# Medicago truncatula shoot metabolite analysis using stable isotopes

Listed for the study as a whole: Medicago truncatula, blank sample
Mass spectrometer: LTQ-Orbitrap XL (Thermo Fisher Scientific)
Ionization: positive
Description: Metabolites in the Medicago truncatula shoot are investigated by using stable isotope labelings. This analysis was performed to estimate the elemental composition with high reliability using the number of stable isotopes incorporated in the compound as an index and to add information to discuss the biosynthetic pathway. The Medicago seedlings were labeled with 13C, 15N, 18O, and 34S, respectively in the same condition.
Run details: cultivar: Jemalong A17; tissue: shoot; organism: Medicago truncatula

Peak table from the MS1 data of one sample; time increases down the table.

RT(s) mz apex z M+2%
1632 512.250 9.4e5 - -
1632 503.281 9.3e5 - -
1632 513.254 8.1e5 - -
1632 511.247 8.0e5 - -
1634 1105.545 1.4e6 1 25
1639 975.518 1.0e6 1 17
1641 601.331 2.1e6 - -
1641 600.328 2.1e6 - -
1641 599.324 1.7e6 - -
1641 602.334 1.5e6 1 -
1641 598.321 1.2e6 - -
1641 597.318 7.8e5 - -
1649 1238.581 2.6e6 1 32
1649 1089.513 1.2e6 1 19
1649 252.217 1.1e6 1 -
1649 1221.555 1.0e6 1 34
1649 957.471 7.6e5 1 17
1649 630.255 6.9e5 2 -
1676 1106.539 3.1e6 1 21
1676 825.428 8.5e5 1 12
1678 1089.513 1.9e6 1 21
1678 957.471 1.3e6 1 15
1683 858.450 7.2e5 1 -
1690 494.282 1.0e6 - -
1690 1089.549 9.0e5 1 23
1690 493.279 8.3e5 - -
1690 477.256 8.2e5 - -
1690 495.286 7.1e5 1 -
1694 596.396 9.3e5 - -
1694 595.393 9.2e5 - -
1694 597.400 7.6e5 - -
1694 594.390 7.4e5 - -
1696 974.497 5.5e6 1 16
1696 503.338 4.2e6 1 5
1696 457.332 4.1e6 1 4
1696 679.370 4.0e6 1 8
1696 957.471 3.5e6 1 17
1696 825.428 2.3e6 1 12
1696 1002.529 1.1e6 1 19
1696 979.453 1.1e6 1 16
1696 661.360 9.8e5 1 8
1696 811.413 9.1e5 1 12
1696 615.354 7.1e5 1 6
1698 498.213 8.5e5 2 -
1703 943.492 7.7e5 1 17
1705 973.502 1.4e6 - -
1712 985.465 1.3e6 1 42
1712 1002.492 8.2e5 1 44
1737 449.253 1.4e7 - -
1737 450.256 1.2e7 - -
1737 448.249 1.1e7 - -
1737 447.246 7.6e6 - -
1737 451.259 7.2e6 1 2
1737 446.243 4.7e6 - -
1737 454.208 3.1e6 - -
1737 445.240 2.9e6 - -
1737 455.212 2.9e6 - -
1737 453.205 2.6e6 - -
1737 477.284 2.4e6 - -
1737 478.288 2.3e6 - -
1737 452.202 2.0e6 - -
1737 476.281 2.0e6 - -
1737 456.215 1.6e6 1 2
1737 444.236 1.5e6 - -
1737 475.278 1.3e6 - -
1737 451.199 1.3e6 - -
1737 479.291 1.2e6 1 -
1737 880.472 1.2e6 - -
1737 879.469 1.2e6 - -
1737 881.475 1.2e6 1 37
1737 878.465 1.1e6 - -
1737 177.149 9.5e5 1 -
1737 877.462 8.6e5 - -
1737 474.274 8.4e5 - -
1737 358.153 8.3e5 - -
1737 359.156 7.3e5 - -
1737 443.233 7.3e5 - -
1737 357.150 7.0e5 - -
1798 171.149 1.5e6 1 -
1822 959.523 3.4e6 1 18
1884 478.287 1.6e6 - -
1884 477.284 1.5e6 - -
1884 476.281 1.1e6 - -
1884 479.291 9.8e5 1 -
1903 477.284 5.3e6 - -
1903 478.287 5.2e6 - -
1903 476.281 4.0e6 - -
1903 479.291 3.0e6 1 2
1903 475.277 2.5e6 - -
1903 474.274 1.4e6 - -
1903 482.239 1.0e6 - -
1903 483.243 9.6e5 - -
1903 473.271 8.0e5 - -
1903 481.236 7.9e5 - -
1903 506.319 7.5e5 1 7
1903 505.315 7.2e5 - -
1952 491.300 9.3e6 - -
1952 492.303 9.3e6 - -
1952 490.296 6.8e6 - -
1952 493.306 5.5e6 1 2
1952 489.293 3.8e6 - -
1952 496.255 2.1e6 - -
1952 497.258 2.0e6 - -
1952 488.290 1.8e6 - -
1952 495.252 1.5e6 - -
1952 965.569 1.3e6 1 44
1952 964.566 1.3e6 - -
1952 498.262 1.2e6 1 2
1952 963.562 1.1e6 - -
1952 519.331 1.0e6 - -
1952 520.334 1.0e6 - -
1952 494.249 9.7e5 - -
1952 487.287 9.1e5 - -
1952 962.559 7.8e5 - -
1952 518.328 7.4e5 - -
1988 596.351 1.7e6 - -
1988 597.354 1.5e6 1 3
1988 595.347 1.3e6 - -
1988 594.344 7.2e5 - -
2005 491.300 1.0e6 - -
2005 492.303 9.6e5 - -
2005 490.296 7.3e5 - -
2014 1087.700 1.6e6 1 102
2014 1086.697 1.3e6 - -
2014 1085.693 1.0e6 - -
2014 1084.690 8.2e5 - -
2030 984.665 2.2e6 1 80
2030 983.661 2.2e6 - -
2030 982.658 1.9e6 - -
2030 943.527 1.7e6 1 22
2030 981.655 1.6e6 - -
2030 980.652 1.3e6 - -
2030 979.648 9.1e5 - -
2141 199.181 1.3e6 1 -
2145 199.181 2.7e6 1 -
2167 1113.706 6.4e6 1 -
2167 1112.703 5.3e6 - -
2167 1111.699 4.3e6 - -
2167 1110.696 3.2e6 - -
2167 1108.690 1.6e6 - -
2167 1106.684 7.3e5 - -
2170 1109.693 2.4e6 - -
2170 1069.559 2.1e6 1 31
2170 1107.687 1.1e6 - -
2170 1075.579 8.3e5 1 24
2170 1074.576 6.9e5 - -
2210 294.264 1.5e6 1 1
2212 249.206 1.4e6 1 -
2212 271.188 7.9e5 1 -
2217 432.239 1.1e7 1 3
2217 387.181 5.7e6 1 2
2217 404.208 4.5e6 1 2
2217 409.163 1.7e6 1 2
2250 1202.718 8.2e5 1 -
2476 358.368 1.0e6 1 -
2498 374.364 1.7e6 1 2
2671 884.596 1.3e6 1 13
2678 840.569 2.9e6 1 12
2686 796.543 4.4e6 1 11
2686 801.498 7.6e5 1 11
2696 752.517 6.1e6 1 11
2696 757.472 9.7e5 1 12
2704 708.490 7.6e6 1 10
2704 713.446 1.2e6 1 8
2714 664.464 7.4e6 1 8
2714 669.420 1.1e6 1 7
2722 625.393 7.2e5 1 6
2723 620.438 4.8e6 1 7
2732 576.412 3.1e6 1 6
2740 532.386 1.7e6 1 4
2779 338.342 1.2e6 1 -
2826 758.571 6.7e6 1 11
2826 782.571 2.6e6 1 -
2826 646.595 2.5e6 - -
2826 645.591 2.3e6 - -
2826 647.598 2.3e6 - -
2826 648.601 1.9e6 1 30
2826 644.588 1.9e6 - -
2826 998.764 1.5e6 1 66
2826 996.758 1.5e6 - -
2826 643.585 1.4e6 - -
2826 642.581 9.3e5 - -
2826 994.751 8.8e5 - -
2826 784.588 7.8e5 - -
2826 813.665 7.0e5 - -
2836 997.761 1.6e6 - -
2836 995.754 1.2e6 - -
2869 762.493 1.2e6 1 11
2907 226.159 9.0e5 1 -
2915 770.579 2.2e6 - -
2915 775.534 1.3e6 1 12
2917 591.500 1.3e6 1 8
2928 771.583 1.1e6 1 7
2936 284.295 9.6e5 - -
2962 310.311 1.3e6 1 3
2966 534.286 8.6e5 1 5
2991 532.356 9.6e5 1 5
3057 638.397 1.1e6 - -
3057 637.393 9.9e5 - -
3057 639.400 9.0e5 - -
3058 636.390 7.6e5 - -
3096 280.264 5.5e6 1 2
3096 708.513 7.5e5 1 -
3169 960.663 1.1e6 1 -
3169 965.619 1.0e6 1 18
3268 832.697 8.0e5 1 39
3268 828.684 7.2e5 - -
3270 830.691 9.9e5 - -
3270 831.694 9.4e5 - -
3270 829.687 8.7e5 - -
3313 282.279 7.5e6 1 2
3324 628.196 9.8e5 1 28
